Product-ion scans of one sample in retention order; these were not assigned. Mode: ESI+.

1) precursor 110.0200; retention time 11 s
Peak, m/z, RA
1, 69.9343, 10
2, 70.9422, 1
3, 72.9374, 6
4, 77.9990, 16
5, 86.0065, 1
6, 87.0041, 100
7, 88.0045, 5
8, 90.9478, 4
9, 96.0093, 9
10, 97.0096, 2
11, 100.0242, 1
12, 105.0033, 2

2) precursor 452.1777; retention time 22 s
Peak, m/z, RA
1, 137.0458, 13
2, 166.0863, 100
3, 167.0899, 5
4, 184.0969, 19

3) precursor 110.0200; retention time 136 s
Peak, m/z, RA
1, 67.0546, 2
2, 69.9345, 8
3, 72.9377, 4
4, 77.9990, 14
5, 79.0549, 2
6, 81.0701, 3
7, 87.0041, 100
8, 88.0042, 11
9, 96.0094, 12
10, 97.0098, 2

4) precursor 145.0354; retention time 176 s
Peak, m/z, RA
1, 62.9294, 1
2, 78.9972, 2
3, 84.9598, 11
4, 97.0077, 7
5, 102.9702, 2
6, 103.9555, 2
7, 104.0089, 4
8, 121.9662, 10
9, 122.0192, 100
10, 145.0353, 2

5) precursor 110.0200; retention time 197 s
Peak, m/z, RA
1, 67.0547, 8
2, 68.9630, 1
3, 69.9343, 6
4, 72.9375, 2
5, 74.9981, 1
6, 77.9991, 20
7, 79.0544, 2
8, 81.0703, 5
9, 86.0065, 2
10, 86.9515, 1
11, 87.0042, 100
12, 88.0044, 10
13, 90.9480, 2
14, 96.0094, 8
15, 97.0096, 6
16, 105.0032, 2

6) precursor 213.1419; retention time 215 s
Peak, m/z, RA
1, 76.9446, 3
2, 88.0764, 3
3, 129.0480, 29
4, 131.0275, 3
5, 144.0858, 3
6, 145.0429, 37
7, 147.0214, 3
8, 149.9417, 3
9, 158.0286, 3
10, 179.1011, 4
11, 195.1312, 22
12, 197.1112, 11
13, 203.9383, 3
14, 209.1928, 3
15, 213.1418, 100

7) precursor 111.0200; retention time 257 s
Peak, m/z, RA
1, 55.9348, 4
2, 69.0449, 1
3, 69.9343, 21
4, 70.0657, 1
5, 70.9422, 32
6, 70.9582, 44
7, 72.9374, 2
8, 77.9990, 10
9, 78.9991, 2
10, 87.0042, 57
11, 88.0043, 100
12, 88.9524, 16
13, 88.9685, 12
14, 89.0021, 21
15, 90.9478, 1
16, 96.0095, 6
17, 97.0096, 48
18, 98.0072, 9

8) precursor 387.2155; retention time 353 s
Peak, m/z, RA
1, 113.1381, 6
2, 122.9519, 6
3, 227.0755, 7
4, 385.0123, 7
5, 387.2142, 100

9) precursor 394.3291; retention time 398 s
Peak, m/z, RA
1, 302.7984, 5
2, 394.3294, 100

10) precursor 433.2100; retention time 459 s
Peak, m/z, RA
1, 81.9319, 7
2, 111.1349, 6
3, 113.0000, 8
4, 130.9998, 7
5, 134.9587, 28
6, 150.9900, 24
7, 152.9697, 10
8, 166.9855, 39
9, 169.0268, 25
10, 173.0109, 8
11, 174.9901, 8
12, 194.9798, 100
13, 209.0826, 11
14, 213.1340, 6
15, 313.2729, 8
16, 316.2982, 6
17, 368.7953, 6

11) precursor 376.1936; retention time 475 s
Peak, m/z, RA
1, 55.9348, 2
2, 72.9373, 3
3, 90.9477, 1
4, 237.0570, 2
5, 255.0688, 2
6, 330.1652, 2
7, 331.1346, 6
8, 333.1509, 16
9, 334.1694, 26
10, 335.1669, 100
11, 336.1703, 10
12, 339.2213, 1
13, 351.1627, 2
14, 353.1794, 3

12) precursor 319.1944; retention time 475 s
Peak, m/z, RA
1, 56.9652, 10
2, 196.2512, 2
3, 199.9031, 2
4, 251.9133, 2
5, 319.1940, 100

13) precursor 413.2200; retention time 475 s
Peak, m/z, RA
1, 131.0003, 35
2, 145.0157, 26
3, 166.9849, 33
4, 171.0316, 24
5, 181.0525, 38
6, 189.0061, 25
7, 195.0678, 29
8, 203.0216, 12
9, 205.0011, 14
10, 217.0368, 13
11, 223.0990, 13
12, 231.0161, 46
13, 245.0319, 92
14, 259.0473, 85
15, 273.0627, 36
16, 287.0785, 13
17, 338.1863, 11
18, 413.2186, 100

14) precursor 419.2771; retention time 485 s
Peak, m/z, RA
1, 184.0742, 13
2, 369.2980, 7
3, 414.7798, 8
4, 419.2769, 100

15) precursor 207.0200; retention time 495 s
Peak, m/z, RA
1, 113.9634, 1
2, 115.9641, 100
3, 116.9618, 1
4, 116.9719, 5
5, 133.9746, 26
6, 138.9802, 1
7, 142.9754, 1
8, 156.9909, 3
9, 165.9907, 7
10, 184.0016, 12

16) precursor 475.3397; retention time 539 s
Peak, m/z, RA
1, 57.0705, 4
2, 137.0093, 5
3, 221.0188, 6
4, 251.0468, 40
5, 307.1100, 40
6, 363.1736, 52
7, 364.1762, 6
8, 419.2379, 9
9, 475.3394, 100

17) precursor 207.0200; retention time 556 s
Peak, m/z, RA
1, 113.9639, 3
2, 115.9642, 100
3, 116.9727, 4
4, 131.9744, 2
5, 133.9747, 30
6, 138.9802, 2
7, 156.9905, 3
8, 165.9912, 8
9, 184.0016, 15

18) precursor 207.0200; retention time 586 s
Peak, m/z, RA
1, 115.1417, 4
2, 115.9641, 100
3, 133.9746, 28
4, 138.9802, 3
5, 165.9914, 8
6, 172.8075, 3
7, 184.0021, 13
8, 201.0144, 3

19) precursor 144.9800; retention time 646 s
Peak, m/z, RA
1, 62.9295, 18
2, 103.9556, 10
3, 121.9661, 100
4, 122.9696, 2
5, 144.9823, 4

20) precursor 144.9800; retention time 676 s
Peak, m/z, RA
1, 62.9295, 19
2, 103.9556, 11
3, 121.9661, 100
4, 122.9694, 1
5, 144.9824, 3

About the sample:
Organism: Mus musculus
Acquired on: Q Exactive
Material: adrenal gland
Sex: female
Method: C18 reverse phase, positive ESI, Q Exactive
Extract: methanol-water (1:1)
Dataset: ABX 3D Mouse Plates 17-21
